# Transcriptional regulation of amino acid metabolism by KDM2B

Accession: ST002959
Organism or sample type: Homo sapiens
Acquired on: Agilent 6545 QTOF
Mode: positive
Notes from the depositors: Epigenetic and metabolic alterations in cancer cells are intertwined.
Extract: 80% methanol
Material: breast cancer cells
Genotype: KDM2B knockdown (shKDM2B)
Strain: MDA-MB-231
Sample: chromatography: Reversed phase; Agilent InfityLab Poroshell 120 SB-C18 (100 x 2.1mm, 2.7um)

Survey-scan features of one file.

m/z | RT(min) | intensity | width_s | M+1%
270.1441 | 3.28 | 2.7e5 | 18 | 18
200.0911 | 3.28 | 2.3e5 | 5 | -
218.1019 | 3.28 | 2.1e5 | 4 | -
191.1458 | 3.30 | 2.2e5 | 34 | -
499.1153 | 3.30 | 2.1e5 | 5 | 22
328.1491 | 3.32 | 1.8e5 | 24 | -
253.1175 | 3.33 | 1.8e5 | 4 | 15
151.0961 | 3.36 | 1.4e6 | 4 | -
168.1225 | 3.36 | 8.9e5 | 4 | -
196.1538 | 3.36 | 5.4e5 | 4 | -
85.0652 | 3.36 | 2.5e5 | 4 | -
189.1227 | 3.38 | 6.8e5 | 4 | -
308.0721 | 3.39 | 3.9e5 | 4 | 13
199.1801 | 3.39 | 1.8e5 | 9 | -
324.0677 | 3.40 | 2.1e5 | 4 | -
131.9611 | 3.40 | 2.0e5 | 80 | -
194.1172 | 3.42 | 5.9e5 | 32 | -
388.1760 | 3.42 | 2.5e5 | 4 | 37
310.1389 | 3.43 | 7.0e5 | 4 | 15
161.9809 | 3.45 | 3.3e5 | 20 | -
287.0753 | 3.45 | 2.8e5 | 4 | 24
573.1454 | 3.45 | 1.9e5 | 4 | 19
144.0475 | 3.46 | 7.2e5 | 5 | -
143.1064 | 3.47 | 2.0e5 | 95 | -
297.1076 | 3.48 | 5.0e5 | 4 | 12
253.1175 | 3.48 | 3.3e5 | 5 | -
314.0900 | 3.50 | 3.7e5 | 4 | 27
205.0151 | 3.54 | 8.3e5 | 4 | -
236.0336 | 3.54 | 2.9e5 | 5 | -
192.1213 | 3.54 | 2.1e5 | 10 | -
204.1225 | 3.55 | 2.3e5 | 7 | -
217.1541 | 3.56 | 5.1e5 | 4 | -
209.0917 | 3.59 | 1.1e6 | 4 | 12
311.1228 | 3.59 | 3.3e5 | 4 | 15
199.1798 | 3.60 | 1.9e5 | 6 | -
178.1068 | 3.63 | 3.4e5 | 4 | -
215.0480 | 3.63 | 2.1e5 | 4 | -
464.3720 | 3.63 | 2.1e5 | 68 | -
294.1439 | 3.66 | 5.8e5 | 4 | 12
372.2110 | 3.67 | 5.4e5 | 5 | 44
122.0964 | 3.68 | 1.1e6 | 102 | -
362.1554 | 3.68 | 2.6e5 | 4 | -
401.2130 | 3.68 | 2.1e5 | 4 | -
267.0964 | 3.69 | 9.3e5 | 4 | -
367.1486 | 3.72 | 2.0e5 | 4 | 20
281.1126 | 3.73 | 7.2e5 | 4 | 16
298.1137 | 3.73 | 2.1e5 | 4 | 13
295.0948 | 3.73 | 2.0e5 | 4 | 15
194.0476 | 3.74 | 9.0e5 | 4 | -
134.9961 | 3.79 | 7.5e5 | 71 | -
154.9553 | 3.79 | 3.2e5 | 62 | -
260.1600 | 3.79 | 2.8e5 | 4 | -
380.1109 | 3.79 | 1.8e5 | 4 | -
199.1689 | 3.79 | 1.7e5 | 11 | -
194.1172 | 3.81 | 5.1e5 | 10 | -
247.1282 | 3.82 | 5.4e5 | 5 | -
127.0387 | 3.86 | 3.2e5 | 24 | -
304.1494 | 3.86 | 1.9e5 | 4 | 13
165.9877 | 3.87 | 1.7e5 | 46 | -
125.0388 | 3.87 | 1.7e5 | 46 | -
149.0120 | 3.88 | 7.6e5 | 40 | -
144.0651 | 3.89 | 1.0e6 | 5 | -
199.1801 | 3.89 | 1.7e5 | 7 | -
250.0931 | 3.90 | 1.0e6 | 4 | 12
127.9793 | 3.90 | 2.3e5 | 13 | -
185.9735 | 3.90 | 2.2e5 | 37 | -
376.1704 | 3.90 | 1.9e5 | 3 | 21
125.0596 | 3.92 | 2.2e5 | 8 | -
235.1106 | 3.93 | 4.7e5 | 3 | -
204.1225 | 3.93 | 2.6e5 | 5 | -
143.0699 | 3.93 | 1.9e5 | 7 | -
232.1801 | 3.94 | 2.2e5 | 37 | -
151.0750 | 3.95 | 2.1e5 | 102 | -
215.1385 | 3.96 | 1.8e5 | 16 | -
190.1797 | 3.96 | 1.7e5 | 97 | -
91.0546 | 3.97 | 1.4e6 | 5 | 8
94.0416 | 3.97 | 1.1e6 | 5 | -
93.0701 | 3.97 | 8.0e5 | 5 | -
430.0812 | 3.97 | 6.1e5 | 5 | -
109.0649 | 3.97 | 5.7e5 | 5 | -
311.0077 | 3.97 | 5.3e5 | 5 | -
549.1543 | 3.97 | 5.3e5 | 4 | -
211.1434 | 3.97 | 4.7e5 | 5 | -
235.1686 | 3.97 | 2.6e5 | 55 | -
353.1459 | 3.97 | 2.6e5 | 3 | -
148.0754 | 3.97 | 2.5e5 | 3 | -
515.2168 | 3.97 | 1.7e5 | 3 | 73
431.0883 | 3.98 | 6.5e5 | 5 | -
385.0834 | 3.98 | 5.1e5 | 4 | -
550.1624 | 3.98 | 5.1e5 | 4 | 30
714.2338 | 3.98 | 4.5e5 | 4 | 53
105.0700 | 3.98 | 3.7e5 | 5 | -
534.1901 | 3.98 | 3.2e5 | 4 | 33
264.0147 | 3.98 | 2.0e5 | 4 | -
584.3933 | 3.98 | 1.9e5 | 3 | -
283.0129 | 3.98 | 1.9e5 | 6 | -
300.9789 | 3.98 | 1.8e5 | 5 | -
270.0060 | 3.98 | 1.8e5 | 5 | -
265.0133 | 3.98 | 1.8e5 | 5 | -
127.0501 | 4.00 | 7.5e5 | 3 | -
